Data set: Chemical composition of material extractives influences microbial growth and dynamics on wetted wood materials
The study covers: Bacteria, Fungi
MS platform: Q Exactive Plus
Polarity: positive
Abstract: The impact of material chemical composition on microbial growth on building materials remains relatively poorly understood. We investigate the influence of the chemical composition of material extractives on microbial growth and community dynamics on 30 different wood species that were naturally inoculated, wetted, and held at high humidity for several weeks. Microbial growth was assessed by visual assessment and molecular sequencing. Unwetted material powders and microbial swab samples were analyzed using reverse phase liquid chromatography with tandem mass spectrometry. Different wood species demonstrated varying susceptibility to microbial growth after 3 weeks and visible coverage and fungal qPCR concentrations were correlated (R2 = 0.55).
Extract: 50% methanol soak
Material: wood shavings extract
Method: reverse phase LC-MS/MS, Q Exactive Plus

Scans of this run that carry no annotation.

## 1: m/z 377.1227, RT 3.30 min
strong (>30%): 279.065
medium (5-30%): 311.090 251.070 293.080 280.069 265.086 299.091
weak (<5%): 263.070 233.081 203.071 312.095

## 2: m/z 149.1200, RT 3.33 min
strong (>30%): 73.065 59.049
medium (5-30%): 121.028 132.003 130.966 104.009 89.940 105.033 131.049 122.019 84.960
weak (<5%): 74.068 113.963 65.039

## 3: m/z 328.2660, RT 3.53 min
strong (>30%): 98.984 75.026
medium (5-30%): 173.060 263.070 123.044 281.080 286.220 93.036 117.073 293.081
weak (<5%): 139.039 235.075 203.072 283.097

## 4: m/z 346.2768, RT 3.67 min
strong (>30%): 75.026 286.219 281.081 304.230
medium (5-30%): 263.070 269.080 117.073 93.037 287.222 235.076 131.049 293.080 123.044 149.060

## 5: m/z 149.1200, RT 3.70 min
strong (>30%): 73.065 59.049
medium (5-30%): 121.028 132.003 130.966 131.049 89.940 105.033 104.008 122.019
weak (<5%): 84.960 113.940 74.068 103.054

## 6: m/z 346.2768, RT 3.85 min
strong (>30%): 75.026 286.219 189.054
medium (5-30%): 304.230 117.073 149.060 281.081 177.054 131.049 263.070 269.080 93.037 123.044 287.222

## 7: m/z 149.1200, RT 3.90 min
strong (>30%): 73.065 59.049
medium (5-30%): 121.028 132.004 130.966 89.940 104.009 131.049 122.019 105.033 84.960 113.940
weak (<5%): 74.068 87.044

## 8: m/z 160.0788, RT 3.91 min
strong (>30%): 113.963
medium (5-30%): 97.969 118.032 75.026 72.937 141.958 92.052 133.065 56.942 127.979
weak (<5%): 136.042 114.965 74.042 117.070

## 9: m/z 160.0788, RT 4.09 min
strong (>30%): 113.964
medium (5-30%): 118.032 97.969 75.026 92.052 72.937 141.958 133.065 56.942 127.979 136.042
weak (<5%): 74.042 95.085 114.965

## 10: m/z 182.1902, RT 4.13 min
strong (>30%): 113.964 182.190 141.958 97.969
medium (5-30%): 72.937 127.979 56.942 100.112
weak (<5%): 145.929 163.940 105.033 95.049 96.972 123.044

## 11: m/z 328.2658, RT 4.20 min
strong (>30%): 98.984 75.026
medium (5-30%): 286.219 93.036 117.073 151.039 89.041
weak (<5%): 304.227 64.032 311.084 274.183 107.961 71.956

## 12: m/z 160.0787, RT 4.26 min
strong (>30%): 113.964 118.032
medium (5-30%): 97.969 75.026 92.052 72.937 141.958 133.065 56.942 127.979 136.042
weak (<5%): 74.042 141.091 101.060

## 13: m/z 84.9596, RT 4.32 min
strong (>30%): 56.965 67.054 67.017
medium (5-30%): 84.959 57.070

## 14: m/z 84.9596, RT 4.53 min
strong (>30%): 67.054 56.965 67.017 82.958 62.914

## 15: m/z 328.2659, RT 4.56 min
strong (>30%): 75.026 98.984
medium (5-30%): 117.073 286.220 93.037 304.230
weak (<5%): 246.862 89.041 163.184 275.775

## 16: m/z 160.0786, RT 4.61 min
strong (>30%): 113.964 118.032
medium (5-30%): 97.969 75.026 92.053 72.937 133.065 141.959 56.942 127.979 136.042 74.042
weak (<5%): 117.070 101.060

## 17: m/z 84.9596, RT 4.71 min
strong (>30%): 56.965 67.054
medium (5-30%): 84.960 51.954

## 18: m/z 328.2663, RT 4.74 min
strong (>30%): 98.984 75.026
medium (5-30%): 286.220 137.060 117.073 165.054 203.070
weak (<5%): 304.232 93.037 311.696 278.307 129.985 290.188 261.231

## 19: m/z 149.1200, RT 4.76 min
strong (>30%): 73.065 59.049 121.028
medium (5-30%): 132.003 130.966 89.940 104.009 105.033 122.019 131.049
weak (<5%): 113.940 112.956 84.959 113.963

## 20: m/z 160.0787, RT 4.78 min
strong (>30%): 113.964 118.032
medium (5-30%): 75.026 97.969 92.053 72.937 141.958 133.065 127.979 136.042 131.049 56.943
weak (<5%): 74.042 117.070

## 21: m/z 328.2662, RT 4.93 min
strong (>30%): 75.026 98.984
medium (5-30%): 117.073 286.220 137.060 203.070
weak (<5%): 89.060 93.036 73.028 304.231 89.041 151.917 171.902 64.093

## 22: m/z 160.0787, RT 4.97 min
strong (>30%): 113.964 118.032
medium (5-30%): 97.969 75.026 92.052 72.937 141.958 133.064 56.942 136.042 127.979
weak (<5%): 74.042 131.049 101.060

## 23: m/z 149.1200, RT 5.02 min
strong (>30%): 73.065 59.049
medium (5-30%): 121.028 132.003 130.966 89.940 105.033 122.019 104.008 131.049
weak (<5%): 113.940 65.038 72.937 87.044

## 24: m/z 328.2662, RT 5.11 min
strong (>30%): 98.984 75.026
medium (5-30%): 117.073 299.091 286.219 93.036
weak (<5%): 304.230 76.025 140.094 80.044 60.074

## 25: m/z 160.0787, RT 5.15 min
strong (>30%): 113.964
medium (5-30%): 118.032 97.969 75.026 92.052 72.937 141.958 133.065 56.942 127.979
weak (<5%): 136.042 74.042 117.069 55.935

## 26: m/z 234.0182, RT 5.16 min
strong (>30%): 217.107 173.081 155.070
medium (5-30%): 111.044 189.021 203.070 199.096 100.112 163.005 113.964 144.995 207.032 83.049 145.966

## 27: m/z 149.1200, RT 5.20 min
strong (>30%): 73.065 59.049
medium (5-30%): 132.003 121.028 130.966 89.940 104.009 122.019 105.033 131.049
weak (<5%): 113.940 84.959 93.033 96.033

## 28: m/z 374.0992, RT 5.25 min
strong (>30%): 73.047 203.070 287.008
medium (5-30%): 75.044 191.071 239.089 219.990 368.898 74.046 220.994 324.102 179.798 211.262 71.965

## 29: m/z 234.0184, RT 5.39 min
strong (>30%): 217.107 173.081 155.070
medium (5-30%): 189.021 111.044 151.039 163.005 199.096 100.112 207.031 83.049 174.969 113.963 131.950

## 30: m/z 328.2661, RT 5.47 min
strong (>30%): 98.984 75.026
medium (5-30%): 117.073 286.221
weak (<5%): 93.037 246.864 318.698
